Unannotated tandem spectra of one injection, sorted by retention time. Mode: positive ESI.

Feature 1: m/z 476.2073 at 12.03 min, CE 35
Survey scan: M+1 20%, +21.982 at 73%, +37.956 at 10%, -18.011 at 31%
peakList = [(147.9527,26),(261.1600,21),(276.2004,13),(293.0172,39),(311.2995,25),(326.9522,20),(329.3645,19),(343.8035,66),(344.4263,20),(345.0684,60),(418.3654,6),(437.7580,67),(459.4302,27),(467.8406,100)]

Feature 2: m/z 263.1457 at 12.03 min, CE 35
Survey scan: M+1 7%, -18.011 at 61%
peakList = [(132.0433,100)]

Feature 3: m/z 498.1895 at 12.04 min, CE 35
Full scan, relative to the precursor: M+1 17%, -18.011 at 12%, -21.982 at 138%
peakList = [(154.0151,2),(367.1902,100)]

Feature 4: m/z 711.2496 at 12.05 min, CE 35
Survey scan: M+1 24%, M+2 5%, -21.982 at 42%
peakList = [(366.1190,5),(367.1937,100),(368.2856,2)]

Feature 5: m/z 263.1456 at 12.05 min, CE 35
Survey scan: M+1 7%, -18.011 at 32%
peakList = [(131.9670,100)]

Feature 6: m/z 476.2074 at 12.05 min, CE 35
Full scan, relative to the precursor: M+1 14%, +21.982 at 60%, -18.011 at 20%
peakList = [(148.0863,33),(326.9203,26),(343.1486,58),(438.0407,15),(458.5172,99),(467.7387,100)]

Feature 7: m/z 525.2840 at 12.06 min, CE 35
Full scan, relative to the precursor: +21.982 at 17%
peakList = [(262.9214,100),(392.8824,14),(393.8088,94),(506.8599,4)]

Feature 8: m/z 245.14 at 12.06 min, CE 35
peakList = [(132.0243,100),(228.1297,2)]

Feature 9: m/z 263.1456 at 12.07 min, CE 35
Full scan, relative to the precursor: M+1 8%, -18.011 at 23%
peakList = [(132.0208,100)]

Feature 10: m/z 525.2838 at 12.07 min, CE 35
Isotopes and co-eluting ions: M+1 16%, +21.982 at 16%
peakList = [(262.9050,100),(393.2189,34),(393.8287,75)]

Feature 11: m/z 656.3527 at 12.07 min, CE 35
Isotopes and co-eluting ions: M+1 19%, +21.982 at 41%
peakList = [(264.2200,4),(309.8472,3),(393.8755,7),(482.6562,7),(524.8338,100),(528.2497,5),(584.3605,9),(590.7639,10),(595.2566,6)]

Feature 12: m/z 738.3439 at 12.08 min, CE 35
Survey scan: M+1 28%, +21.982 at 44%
peakList = [(393.3849,49),(476.2635,67),(556.3882,100),(667.5733,92)]

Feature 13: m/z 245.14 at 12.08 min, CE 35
peakList = [(132.0273,100),(148.0762,2),(227.0759,3),(228.1675,3)]

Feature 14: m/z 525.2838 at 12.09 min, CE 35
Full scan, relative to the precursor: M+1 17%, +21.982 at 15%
peakList = [(262.9448,100),(393.1434,22),(393.7964,73),(506.8560,3)]

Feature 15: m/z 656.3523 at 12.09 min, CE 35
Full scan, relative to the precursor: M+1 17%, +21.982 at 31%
peakList = [(262.8763,3),(344.8448,4),(348.2572,5),(394.0655,29),(489.2190,6),(493.0113,14),(495.0725,9),(524.9751,100),(558.3421,33),(597.9554,8),(619.9691,34),(620.6078,2),(621.2674,5)]

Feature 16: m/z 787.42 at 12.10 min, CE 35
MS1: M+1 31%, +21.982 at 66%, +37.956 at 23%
peakList = [(258.2032,19),(416.2691,73),(488.9604,100),(605.1060,38)]

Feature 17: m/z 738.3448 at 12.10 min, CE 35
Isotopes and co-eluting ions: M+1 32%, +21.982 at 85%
peakList = [(550.2665,31),(720.9112,100)]

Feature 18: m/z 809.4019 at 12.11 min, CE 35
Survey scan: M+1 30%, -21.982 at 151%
peakList = [(257.3105,30),(415.9404,51),(547.5520,41),(677.5952,100),(678.4435,78),(737.5784,75),(781.2052,46)]

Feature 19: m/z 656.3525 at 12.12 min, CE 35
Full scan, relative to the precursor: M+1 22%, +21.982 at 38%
peakList = [(349.3618,11),(394.3571,12),(402.0179,3),(436.5231,3),(503.2104,5),(525.0590,100),(576.2642,8),(590.4824,12),(639.0216,23),(646.9337,29)]

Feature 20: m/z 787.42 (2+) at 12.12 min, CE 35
peakList = [(525.0588,100),(656.0845,55),(659.4770,41),(743.5370,64),(972.1041,38),(1575.3020,25)]

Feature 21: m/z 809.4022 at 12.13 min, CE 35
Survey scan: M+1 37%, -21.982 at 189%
peakList = [(504.3400,45),(547.1294,29),(597.9789,63),(675.5636,100)]

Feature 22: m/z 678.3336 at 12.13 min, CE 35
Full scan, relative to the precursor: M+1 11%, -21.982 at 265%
peakList = [(284.7974,4),(334.1966,2),(367.0242,2),(415.9316,100),(509.0416,5),(519.5477,2),(546.8364,84),(616.1544,3),(642.1408,3)]

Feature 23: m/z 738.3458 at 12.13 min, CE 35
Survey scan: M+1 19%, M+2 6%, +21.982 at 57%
peakList = [(390.0939,36),(520.5426,23),(606.9538,100),(626.4744,62),(700.4152,53)]

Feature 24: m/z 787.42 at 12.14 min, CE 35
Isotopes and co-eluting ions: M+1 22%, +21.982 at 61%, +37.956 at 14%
peakList = [(459.4230,96),(656.0706,86),(738.4169,100)]

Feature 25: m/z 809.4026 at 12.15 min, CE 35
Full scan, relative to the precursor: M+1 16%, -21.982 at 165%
peakList = [(416.0894,58),(546.7132,100),(571.7819,17),(677.9583,18),(693.2245,25),(694.5645,58),(705.7005,25),(731.8668,33),(750.7064,24)]

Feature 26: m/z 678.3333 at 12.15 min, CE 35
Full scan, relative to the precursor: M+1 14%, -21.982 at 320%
peakList = [(284.9110,12),(398.1993,2),(415.7614,86),(416.4421,10),(524.2376,2),(546.8350,100),(550.7321,3),(580.2266,4),(642.0495,3),(660.2554,8)]

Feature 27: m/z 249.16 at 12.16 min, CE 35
peakList = [(117.9522,100)]

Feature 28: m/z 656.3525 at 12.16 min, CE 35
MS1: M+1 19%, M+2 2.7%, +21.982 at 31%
peakList = [(331.8320,83),(346.4027,81),(359.2683,34),(370.9869,34),(475.4139,49),(526.0745,49),(619.9254,100)]

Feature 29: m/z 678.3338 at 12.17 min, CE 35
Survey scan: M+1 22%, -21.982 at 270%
peakList = [(285.0905,7),(415.8662,100),(486.8756,2),(546.8896,93),(613.9307,5)]

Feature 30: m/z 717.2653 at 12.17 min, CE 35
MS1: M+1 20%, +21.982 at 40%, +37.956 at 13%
peakList = [(454.9295,6),(585.9421,100)]

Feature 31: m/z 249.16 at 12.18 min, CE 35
peakList = [(117.9534,100)]

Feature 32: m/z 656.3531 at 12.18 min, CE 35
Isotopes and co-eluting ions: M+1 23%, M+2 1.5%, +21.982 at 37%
peakList = [(297.0332,81),(348.9887,59),(400.8210,21),(412.8522,45),(430.3804,45),(472.1707,80),(474.9560,76),(525.9710,100),(612.8580,87),(640.4828,76)]

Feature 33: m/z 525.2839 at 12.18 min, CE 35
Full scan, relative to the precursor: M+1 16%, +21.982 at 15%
peakList = [(262.9111,100),(264.0312,99),(392.0240,3),(393.0007,13),(393.9356,76),(394.8820,91),(507.8780,5)]

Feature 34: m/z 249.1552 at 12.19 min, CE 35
peakList = [(117.9470,100),(231.0119,3)]

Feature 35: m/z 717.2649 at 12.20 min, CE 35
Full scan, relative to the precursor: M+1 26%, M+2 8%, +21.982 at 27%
peakList = [(455.0950,11),(585.4705,17),(586.1145,100)]

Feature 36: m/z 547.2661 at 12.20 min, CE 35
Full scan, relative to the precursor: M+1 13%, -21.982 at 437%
peakList = [(284.9845,10),(365.0381,6),(398.0265,2),(415.9343,100),(530.4083,4)]

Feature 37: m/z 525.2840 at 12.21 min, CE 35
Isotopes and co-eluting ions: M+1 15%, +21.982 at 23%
peakList = [(262.9070,100),(264.0309,63),(393.7560,72),(394.7496,88),(465.6634,3),(507.8734,4)]

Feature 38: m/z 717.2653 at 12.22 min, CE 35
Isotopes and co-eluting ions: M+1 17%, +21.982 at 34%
peakList = [(454.9109,13),(498.9086,3),(584.8602,7),(585.9509,100),(699.3889,2)]

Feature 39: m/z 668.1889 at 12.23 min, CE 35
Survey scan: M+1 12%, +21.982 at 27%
peakList = [(305.0927,2),(321.2003,4),(324.0277,100),(345.4000,2),(367.2090,3),(391.9220,11),(404.9167,9),(425.1769,5),(521.2604,7),(531.3326,2),(536.0129,23),(537.1065,13),(570.4172,3),(631.8702,4),(649.8815,5)]

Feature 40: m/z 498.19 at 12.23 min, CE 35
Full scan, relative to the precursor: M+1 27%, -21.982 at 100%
peakList = [(367.2804,100)]

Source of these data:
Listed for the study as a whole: food metagenome, blank sample
Mass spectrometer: LTQ-FT (Thermo Fisher Scientific)
Sample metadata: food: Pork hum; organism: food metagenome
Dataset: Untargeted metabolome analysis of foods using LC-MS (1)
